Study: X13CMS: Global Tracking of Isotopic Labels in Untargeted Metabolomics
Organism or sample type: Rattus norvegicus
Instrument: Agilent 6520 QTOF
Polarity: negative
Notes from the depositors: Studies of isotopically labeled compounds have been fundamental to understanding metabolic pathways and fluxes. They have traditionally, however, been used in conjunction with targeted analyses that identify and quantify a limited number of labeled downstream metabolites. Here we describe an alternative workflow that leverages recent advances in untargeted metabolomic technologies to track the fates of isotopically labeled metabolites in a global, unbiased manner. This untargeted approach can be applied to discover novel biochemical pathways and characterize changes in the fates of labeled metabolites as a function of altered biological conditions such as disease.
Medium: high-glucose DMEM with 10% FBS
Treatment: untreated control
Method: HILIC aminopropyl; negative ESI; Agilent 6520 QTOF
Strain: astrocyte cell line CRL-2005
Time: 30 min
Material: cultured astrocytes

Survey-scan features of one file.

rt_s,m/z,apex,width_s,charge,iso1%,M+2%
113,582.340,2.2e5,5,1,31,-
113,604.321,7.5e4,5,1,33,-
113,580.335,5.1e4,4,-,-,-
113,748.519,4.1e4,5,-,-,-
113,409.232,3.5e4,4,1,21,7
113,357.152,2.5e4,8,-,-,-
113,570.338,2.4e4,4,1,30,-
113,226.178,2.3e4,5,-,-,-
113,542.322,2.2e4,4,1,31,-
113,435.248,2.0e4,4,1,29,-
113,774.531,1.9e4,5,-,-,-
113,1017.676,1.6e4,3,1,56,-
113,341.278,1.6e4,4,-,-,-
113,251.000,1.6e4,4,-,-,-
113,989.646,1.5e4,3,1,54,-
113,1015.662,1.5e4,3,1,65,-
114,297.132,2.6e5,8,1,16,3
114,534.300,3.8e4,4,1,29,-
114,552.274,3.5e4,5,-,-,-
114,451.324,2.8e4,21,1,29,-
114,506.288,2.4e4,8,-,-,-
114,484.300,2.4e4,6,1,30,-
114,590.308,2.3e4,6,1,34,16
114,530.290,1.3e4,5,1,36,-
114,529.281,1.5e4,6,-,-,-
114,564.406,1.4e4,17,1,36,-
114,762.512,1.3e4,10,1,70,-
114,167.063,1.2e4,38,-,-,-
116,253.215,1.4e4,23,1,23,-
117,281.246,2.2e4,21,1,22,-
117,413.194,1.6e4,34,1,32,-
118,91.023,3.2e4,13,-,-,-
119,338.242,2.7e4,19,-,-,-
119,480.301,1.9e4,10,1,33,9
120,225.159,3.0e4,16,-,-,-
120,401.238,1.3e4,20,1,25,-
121,165.054,4.7e4,6,1,12,-
121,526.287,2.4e4,12,-,-,-
121,119.020,2.1e4,51,-,-,-
121,514.320,1.8e4,27,1,34,-
122,524.273,2.3e4,13,1,34,-
122,176.050,1.8e4,32,-,-,-
125,172.956,7.8e4,37,-,-,-
125,478.288,3.9e4,14,1,28,-
126,473.277,6.6e4,15,1,30,7
127,388.152,1.9e5,10,1,26,5
127,500.273,3.1e4,16,1,32,-
127,862.436,2.9e4,8,1,58,20
127,451.147,2.1e4,13,1,28,-
130,151.039,4.2e4,7,1,10,-
130,41.999,2.4e4,17,-,-,-
130,452.280,1.5e4,18,-,-,-
130,154.946,1.3e4,36,-,-,-
131,121.040,4.0e5,16,1,7,-
131,133.086,1.9e4,22,-,-,-
132,351.217,1.8e4,29,1,23,-
134,321.207,5.8e4,22,1,19,9
138,377.234,1.3e4,26,1,26,-
139,246.075,2.1e4,8,-,-,-
139,421.222,1.6e4,22,1,27,12
140,381.231,1.6e4,25,1,26,12
142,211.132,1.8e4,7,-,-,-
145,337.202,1.9e4,23,-,-,-
146,134.046,3.8e4,21,-,-,-
147,403.302,1.1e5,19,1,24,5
147,375.271,3.1e4,18,1,21,-
147,125.034,2.0e4,16,1,7,6
147,257.068,1.8e4,17,1,17,-
147,433.137,1.6e4,19,-,-,-
148,44.999,1.8e5,21,-,-,-
148,140.985,3.3e4,20,1,7,5
148,271.083,2.7e4,27,1,16,8
148,342.085,1.8e4,11,-,-,-
149,307.192,2.3e4,20,1,20,-
153,296.080,1.4e4,27,-,-,-
155,356.100,1.7e4,15,-,-,-
155,554.338,1.4e4,23,1,34,-
156,155.000,9.8e4,154,1,8,6
157,285.098,2.3e4,226,-,-,-
158,293.177,2.2e5,20,1,17,6
158,165.077,5.2e4,27,1,11,-
158,540.268,2.0e4,21,1,38,12
161,353.202,1.9e4,26,1,22,-
166,349.202,2.4e4,25,1,21,-
166,309.171,2.3e4,22,1,20,-
169,279.160,2.0e4,22,1,16,-
170,417.318,2.6e5,22,1,25,4
170,389.287,7.6e4,21,1,24,5
170,473.213,3.8e4,15,1,31,-
175,339.197,3.0e5,25,1,21,7
182,265.146,7.0e5,20,1,13,5
184,59.015,7.3e5,397,-,-,-
186,111.019,8.0e4,22,-,-,-
187,325.181,5.8e5,23,1,20,6
194,113.021,1.3e4,68,-,-,-
199,311.166,5.5e5,23,1,19,6
200,519.223,1.3e4,22,1,30,19
202,151.060,4.4e4,37,-,-,-
206,91.040,2.4e4,36,-,-,-
208,161.044,1.9e4,52,-,-,-
